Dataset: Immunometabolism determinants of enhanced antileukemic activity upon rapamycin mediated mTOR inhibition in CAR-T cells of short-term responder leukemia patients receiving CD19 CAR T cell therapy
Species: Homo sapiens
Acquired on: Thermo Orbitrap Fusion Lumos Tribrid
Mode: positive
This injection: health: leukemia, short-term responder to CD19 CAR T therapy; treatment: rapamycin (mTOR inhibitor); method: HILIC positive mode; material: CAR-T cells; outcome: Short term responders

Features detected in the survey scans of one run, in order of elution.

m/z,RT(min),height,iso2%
134.096,5.14,1.7e5,-
102.134,5.14,1.4e5,-
284.331,5.14,1.2e5,-
821.586,5.14,1.2e5,-
96.044,5.14,1.2e5,-
153.091,5.15,1.5e5,-
107.060,5.15,1.5e5,-
112.039,5.15,1.3e5,-
496.421,5.15,1.3e5,-
346.132,5.15,1.2e5,-
154.123,5.15,1.2e5,-
774.543,5.16,8.4e5,-
841.649,5.16,2.0e5,-
165.139,5.16,1.7e5,-
86.060,5.17,1.1e6,-
783.610,5.17,1.5e5,-
830.700,5.17,1.3e5,-
758.605,5.17,1.3e5,-
262.192,5.18,1.4e5,-
702.214,5.18,1.3e5,-
820.583,5.18,1.3e5,-
183.102,5.18,1.2e5,-
570.458,5.18,1.2e5,-
200.237,5.19,2.4e5,-
843.666,5.19,2.2e5,-
825.619,5.19,1.6e5,-
118.086,5.19,1.2e5,-
89.844,5.19,1.2e5,-
807.573,5.20,1.3e6,-
804.552,5.20,1.9e5,-
806.607,5.20,1.6e5,-
218.154,5.20,1.3e5,-
759.609,5.20,1.2e5,-
796.584,5.21,5.4e5,-
84.064,5.21,1.4e5,-
270.243,5.21,1.3e5,-
512.416,5.21,1.2e5,-
842.662,5.23,4.0e5,-
780.589,5.24,1.2e6,-
775.546,5.24,4.9e5,-
